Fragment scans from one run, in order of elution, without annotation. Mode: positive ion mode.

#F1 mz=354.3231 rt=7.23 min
331.3024 999
313.3069 311
112.0639 234
233.1920 215
349.3188 197
136.0937 184
101.0443 174
195.2088 171
221.2258 171
335.1490 171
349.8463 112
351.8352 93

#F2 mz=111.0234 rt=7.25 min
88.0038 999
106.0168 937
89.0063 909
97.0103 744
78.9982 696
91.1266 627
97.9552 579
100.0140 572
111.0219 482
98.9614 475
109.0239 448
98.0075 344
108.9936 262

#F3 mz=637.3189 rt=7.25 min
581.2495 999
337.0342 406
393.0920 394
338.0287 348
525.1862 283
635.1782 207
184.0843 199
322.9191 195
348.9260 151
347.0237 149
371.0334 147
185.0939 145
569.8072 145
500.8860 135
569.4190 117
557.6907 115
277.9989 114
593.9936 114
360.7308 111
263.1463 109
359.7949 103
441.9570 103

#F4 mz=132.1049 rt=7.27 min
132.1009 999
86.1047 186
111.0213 168
91.0181 35

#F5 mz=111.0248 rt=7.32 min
100.0140 999
97.0096 539
89.0036 390
102.9549 320
109.0183 252
101.8493 166
98.0067 117
90.0764 96
92.0309 83
89.8951 75
90.9512 73
79.8789 47

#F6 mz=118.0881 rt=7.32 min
118.0897 999
116.9739 263
117.9661 224
118.0550 210

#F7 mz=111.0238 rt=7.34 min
88.0038 999
109.0150 978
100.0158 770
91.0084 432
98.0084 420
106.0175 407
97.0140 376
99.8590 138
107.0102 117

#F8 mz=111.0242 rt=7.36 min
100.0146 999
86.9442 507
106.0141 502
107.0147 449
88.0061 412

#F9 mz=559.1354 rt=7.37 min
559.1336 999
224.0549 75
373.0978 71
299.0670 69
375.8554 68
357.0898 63
503.2905 61
551.7052 61
95.0882 60
194.0172 59
226.0434 59
398.1077 58
225.0682 57
372.1271 56
365.1351 53
374.1148 53
381.7718 52
226.0736 51
268.9945 51
409.1656 46
536.9822 43
382.8799 43

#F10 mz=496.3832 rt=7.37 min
453.3289 999
494.3733 991
104.1062 873
113.0034 818
482.8103 669
231.2073 653
417.7481 582
427.0749 582
494.3243 574
256.0154 558
323.3566 551
364.1658 551
451.7604 511
479.4542 472
351.9336 464
359.7053 448
458.7924 448
430.4425 441
322.0800 385
434.7564 338
475.8678 283
313.2719 275

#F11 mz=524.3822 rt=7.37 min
184.0758 999
104.1097 528
239.1135 338
301.0751 321
522.3769 298
107.0807 271
495.8510 271
86.0995 264
445.7489 261
282.0538 251
367.3822 247
459.7810 231
220.1555 224
521.4513 180
504.3476 160
353.2815 147
487.2831 144
467.7094 97

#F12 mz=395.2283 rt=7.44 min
372.1992 999
369.1867 875
367.1978 610
171.9944 575
333.8183 455
392.2012 429
349.1903 411
357.8924 310
378.3416 310
336.1802 300
176.9957 296
350.1949 296
167.1476 252
353.2864 252
189.0060 248
273.0602 243
333.1745 239
268.8484 234
237.8957 230
281.1044 230
351.1946 230
284.1066 217

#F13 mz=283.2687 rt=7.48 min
265.2532 999
247.2435 830
259.8976 537
283.2730 434
97.0981 352
129.0947 318
191.1840 306
185.1562 304
93.0758 242
248.2472 235
167.1481 231
153.1373 226
209.1918 208
115.0718 199
227.2094 199
164.1609 197
226.2295 194
135.1164 192
199.1702 192
266.2524 187
83.0925 183
107.0911 176

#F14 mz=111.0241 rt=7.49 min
100.0149 999
109.0204 578
97.0126 328
91.0131 314
99.0124 272
92.9517 208
111.0211 194
99.8951 109
99.9681 53

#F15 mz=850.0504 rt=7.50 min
808.0150 999
850.0486 556
770.3465 172
698.0665 149
123.0491 146
276.8757 127
267.0041 125
184.0750 124
675.9125 121
676.0038 116
543.9517 108
579.3502 108
765.1000 108
438.6529 106
338.7839 105
294.0642 102
451.9514 97
263.1165 95
790.9274 95
660.9034 94
452.9525 92
810.4855 91

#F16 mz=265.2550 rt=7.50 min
265.2564 999
167.1497 200
122.0676 192
248.2561 158
167.0945 143
207.9294 124
245.0267 121
242.0707 116
226.9736 103
177.1610 82
121.0962 42

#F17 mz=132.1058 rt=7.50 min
132.1048 999
111.0202 196
112.9718 140
91.0087 131
114.9769 115
116.9702 114
124.9628 108
86.0981 42

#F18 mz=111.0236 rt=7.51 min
100.0151 999
88.0033 659
97.0106 533
97.1096 451
109.0152 360
84.9497 314
88.9692 56

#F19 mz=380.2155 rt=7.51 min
357.1967 999
339.1782 879
185.0115 837
189.0100 536
359.1822 399
170.9965 376
174.9913 265
341.1834 244
337.1641 219
358.2028 198
265.2556 189
251.0661 176
183.0512 169
340.1223 169
181.0590 164
217.0519 160
356.1892 155
195.0345 144
378.2673 144
292.2118 141
176.9940 134
232.0526 134

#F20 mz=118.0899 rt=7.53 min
118.0876 999
95.5090 152

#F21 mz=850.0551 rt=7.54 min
808.0013 999
228.9198 449
850.0462 354
615.1966 346
808.9880 343
204.9716 332
563.9963 284
151.0198 270
176.0075 259
738.7773 255
433.6507 251
632.0609 251
229.9631 248
441.1677 237
727.8282 219
555.0174 204
847.6125 204
718.0705 200
327.7647 197
451.9505 197
807.8508 197
212.9156 193

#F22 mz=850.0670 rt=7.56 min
807.9890 999
850.0590 607
810.0056 241
543.9501 239
140.0660 209
235.7750 192
207.1051 174
411.9625 160
490.9899 158
371.1013 155
285.8101 139
641.0451 127
716.9542 121
509.8047 114
829.4348 109
769.9869 107
809.0010 102
800.9922 100
772.6411 93
299.0627 86
809.6219 86
699.5412 81

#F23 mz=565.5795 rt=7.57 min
282.2791 999
310.3103 544
177.1251 272
203.0476 259
283.2828 198
347.1903 191
299.2829 185
333.2350 176
334.0649 174
125.0273 172
301.3278 145
327.3296 145
435.2536 142
326.2707 138
199.0399 136
563.4531 132
247.2330 125
309.3191 125
562.4518 117
529.5174 115
299.3108 104
440.8245 104

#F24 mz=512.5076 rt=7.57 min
512.5029 999
257.2661 269
256.2734 189
199.0464 163
283.2656 145
452.8296 137
353.0628 125
320.8147 114
283.1519 104
284.2710 91
510.3592 84
147.1182 81
320.9633 77
497.8509 70
445.6877 65
423.7900 58
481.8015 38
323.7841 34
275.2766 26
335.2904 23

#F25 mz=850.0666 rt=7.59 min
808.0084 999
808.9888 175
554.0828 158
675.9586 133
845.6738 122
846.9425 112
248.9834 107
471.9802 106
809.9795 103
298.9154 102
184.0830 100
426.0999 100
536.9782 99
607.6819 99
785.5566 97
247.9190 96
99.0866 95
157.9529 93
432.2086 92
353.2228 90
806.2563 90
805.8241 86

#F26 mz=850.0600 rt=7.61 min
808.0110 999
809.0101 556
544.9412 236
418.9359 222
168.9039 205
228.9196 185
284.0414 185
563.7430 185
578.1166 183
696.0158 181
491.2980 170
163.9480 166
373.0316 159
807.8423 157
285.0252 150
748.9688 144
676.9579 142
633.5646 140
431.9539 137
469.9627 135
270.8660 122
543.9595 120

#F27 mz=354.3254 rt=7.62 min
354.3243 999
331.3069 811
131.0930 338
115.9642 146
313.2913 140
181.0461 130
184.0789 118
332.3020 109
253.2840 102
295.2878 102
349.3197 102
160.0441 100
324.9684 99
133.9752 97
310.8142 97
243.2125 93
303.2548 81
333.3018 75
161.1359 72
111.1117 70
333.8319 61
168.8970 39

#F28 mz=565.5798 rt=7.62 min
565.5716 999
310.3104 975
282.2785 779
311.3118 519
283.2799 212
309.3267 198
327.3367 198
309.3066 174
115.0893 172
427.2026 163
414.2278 157
291.2601 151
563.5346 143
312.3254 131
465.2227 129
220.0460 125
299.9147 125
284.0288 121
281.2958 118
299.3015 114
274.7848 102
361.0237 102

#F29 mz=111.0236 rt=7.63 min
108.5202 999
99.5123 635
100.5123 179
109.5154 175
88.0072 121
105.8277 67

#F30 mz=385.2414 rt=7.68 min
217.0522 999
234.1318 826
261.2521 826
291.7946 760
313.1220 677
358.8303 545
383.3044 520
320.1232 471
320.7951 471
137.0554 446
308.3778 149

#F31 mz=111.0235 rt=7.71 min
100.0180 999
98.0140 516
106.0162 453
88.0246 442
105.0140 365
101.0141 361
104.9494 328

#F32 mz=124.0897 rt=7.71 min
124.0880 999
124.0377 326

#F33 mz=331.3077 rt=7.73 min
236.2337 999
97.0661 850
218.8664 744
126.0651 733
162.1092 733
281.9006 702
150.0652 191
185.1050 191

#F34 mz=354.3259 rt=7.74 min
331.3030 999
354.3218 677
332.2992 357
113.0309 254
145.1031 223
113.0723 207
339.7660 205
75.0234 192
148.0863 183
119.9607 179
319.8308 152
157.0830 128
233.1872 119
349.3108 119
333.3081 115
350.3098 115
244.2250 112
313.2784 97
331.9609 71
314.2978 49
332.0582 37

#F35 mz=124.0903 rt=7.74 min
124.0892 999
124.0406 143

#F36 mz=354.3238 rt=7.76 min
331.3069 999
332.3030 554
313.3004 258
289.1007 226
352.2663 221
235.2425 192
217.2054 188
286.0829 154
99.0641 147
131.0951 142
210.2017 127
275.1665 127
295.2832 127
333.3112 124
322.2007 122
113.0905 120
270.0188 104
352.8174 102
245.2247 88
339.9304 84
100.0301 29

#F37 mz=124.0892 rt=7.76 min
124.0892 999
107.0620 150

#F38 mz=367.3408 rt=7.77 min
367.3452 999
133.1008 227
159.1167 212
238.1682 190
241.1884 185
261.2644 167
125.1313 147
253.2127 147
111.1140 144
322.0983 144
259.2369 139
313.2824 139
291.2288 136
365.2712 116
365.3319 103
207.0972 101
129.0562 78
215.0650 74
237.1071 26
348.8284 25

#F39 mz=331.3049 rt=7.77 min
313.2919 999
313.1299 737
83.0932 716
253.2874 646
146.1097 585
314.2932 504
265.8864 494
259.8617 393

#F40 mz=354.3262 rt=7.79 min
331.3028 999
354.3238 539
313.2985 325
160.0452 272
332.3065 254
243.8916 157
258.8711 153
184.0684 148
99.0679 140
131.0869 129
351.8415 123
319.2610 110
331.3648 104
349.8393 97
147.0765 95

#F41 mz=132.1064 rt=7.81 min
86.0975 999
100.0173 379
111.0166 312
117.9565 302
118.9704 202
87.0187 108
111.0592 87
111.1479 87
87.0947 49

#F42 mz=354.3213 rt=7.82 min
331.3073 999
332.3028 299
147.0867 145
117.0715 137
287.1139 128
152.9658 124
340.4056 113
313.8476 108
309.1320 107
335.1107 107
161.0510 105
303.2732 104
314.3181 104
338.2548 104
349.3174 100
339.7626 97
335.2573 89
339.3333 89
167.0682 85
340.8149 83
333.2984 82
313.3001 79

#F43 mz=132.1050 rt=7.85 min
86.0994 999
132.1021 963
98.9641 305
108.5201 262
100.5135 229
109.3574 108
105.8238 69

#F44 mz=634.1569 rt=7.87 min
299.0961 999
479.1388 864
358.0648 833
608.6408 791
391.3002 770
601.4902 770
224.0676 739
357.0820 718
374.0833 718
149.0467 677
267.0162 645
293.8531 645
591.5577 635
298.0836 625
227.0423 572
631.3769 551
219.1302 541
139.0293 520
344.0090 520
265.2161 448
300.0738 281

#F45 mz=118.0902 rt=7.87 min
76.9347 999

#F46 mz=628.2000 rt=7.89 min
371.0999 999
223.0661 422
372.1045 370
445.1239 365
373.0971 273
225.0428 258
267.0090 234
224.0644 210
299.0535 174
355.0762 156
281.0534 146
298.0949 145
300.0687 141
373.2903 140
446.1231 136
341.0189 120
371.1529 110
446.1020 110
315.9081 105
290.2563 102
265.0175 101
155.0944 98

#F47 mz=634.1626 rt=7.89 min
634.1590 999
568.6869 433
468.0265 429
214.1111 331
632.4897 327
355.0689 301
584.9765 301
513.7726 292
355.9974 283
357.0832 278
302.0679 274
299.0870 270
632.4540 265
337.1066 150
632.3773 93
498.1561 57

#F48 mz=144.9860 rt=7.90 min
121.9696 999
103.9563 529
118.0694 270

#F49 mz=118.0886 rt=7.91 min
118.0886 999
117.9631 141

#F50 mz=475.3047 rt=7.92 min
307.1103 999
117.0679 863
251.0443 857
419.2347 768
363.1676 615
364.1612 544
420.2427 396
251.0773 378
117.9641 337
205.1133 331
303.1328 331
279.1744 307
328.9370 301
296.1173 272
261.1066 231
427.7462 183
473.4032 154
171.0112 118

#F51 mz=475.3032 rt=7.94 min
419.2347 999
307.1134 599
363.1720 483
251.0509 452
399.2136 256
365.1961 230
123.0437 201
162.1399 194
364.1822 185
173.0753 175
458.2813 175
184.1060 166
201.0464 166
277.0363 161
197.0764 159
420.2555 135
232.1044 123
421.2389 118
180.9932 90
420.2225 73
252.8525 54
420.6935 52

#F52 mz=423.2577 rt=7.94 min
397.2296 999
377.2141 897
359.2096 801
401.2404 699
382.2194 604
361.2067 597
199.0256 578
341.1874 494
379.2176 494
400.2471 486
158.9990 463
343.1897 456
143.0029 441
189.0031 441
226.0950 437
395.2424 372
421.2081 372
360.2151 353
395.2177 350
400.2213 350
145.0153 330
421.2428 330

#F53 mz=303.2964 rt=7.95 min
285.2809 999
162.9188 242
185.8943 208
286.2858 189
243.2285 159
230.8928 131
205.1800 116

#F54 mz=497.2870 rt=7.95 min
309.1628 999
257.0976 972
478.4115 944
453.7420 852
168.9699 770
284.8032 742
479.3350 733
151.1595 706
463.2590 687
377.1628 605
443.2200 605
433.7796 587
395.1904 532
296.2332 522
458.8034 513
477.3011 513
352.7220 495
441.7998 476
495.3510 440
441.3105 403
495.1383 394
455.1433 330

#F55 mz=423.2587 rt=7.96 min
377.2148 999
400.2353 883
359.2090 622
378.2247 443
396.2336 419
170.9943 415
397.2172 359
421.3006 327
205.0395 320
273.1174 306
184.9911 302
199.0345 302
341.2150 295
116.9874 292
395.2299 281
255.0949 278
382.2298 267
203.0367 264
341.1947 264
191.0013 260
277.2041 260
305.2375 260

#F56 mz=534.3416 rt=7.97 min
475.2990 999
363.1728 728
476.3095 728
307.1060 475
532.3223 245
393.1840 230
249.8603 212
163.9072 194
251.0540 179
473.3939 176
327.1039 158
308.1050 153
497.2950 151
354.8784 133
419.2513 120
282.2841 118
512.2628 110
526.3205 69
252.0488 46

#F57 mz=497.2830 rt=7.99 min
497.2761 999
184.0762 468
401.7707 208
292.3036 190
261.1195 173
281.1270 170
325.7492 170
284.8128 158
165.8644 155
216.1519 140
441.2068 140
378.8262 130
398.1053 123
423.7986 123
495.2477 105
386.9874 100
309.1531 50
480.0593 40

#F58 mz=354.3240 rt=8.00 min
331.3024 999
354.3193 905
313.2908 322
332.3079 216
149.1318 134
89.0458 126
95.0098 116
147.0873 113
165.0975 108
174.0537 107
334.3142 101
333.2968 94
188.9086 93
319.2372 85
237.1230 75
209.0719 70
224.2109 68
332.9878 67
294.2827 66
337.2247 64
351.9627 61
117.0762 57

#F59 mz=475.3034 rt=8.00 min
251.0476 999
363.1724 984
419.2278 785
307.1095 768
178.0194 218
252.0458 206
277.8325 174
96.0430 167
286.8184 157
211.0078 155
421.2212 147
436.6924 147
158.9950 145
174.9595 123
420.2280 123
428.7494 118
223.1087 110
269.0273 108
473.3669 98
364.1711 96
362.7899 93
437.2690 86

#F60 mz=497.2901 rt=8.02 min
455.2441 999
261.8967 938
235.1325 907
264.2633 814
353.1969 803
495.2267 732
190.8966 721
100.1149 690
399.3643 618
212.2240 577
361.3203 577
465.3418 494
194.0559 464
494.5569 402
436.2389 371
410.9474 361
451.7398 227

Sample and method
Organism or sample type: Homo sapiens
Mass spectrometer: maXis
Study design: Cultures of human cells and their media were analysed by LC-MS on a maXis instrument.
Preparation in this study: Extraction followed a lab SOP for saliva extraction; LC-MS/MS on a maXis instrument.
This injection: method: maXis; material: cell culture
Project: Human cell cultures
Tags: cell cultures, media
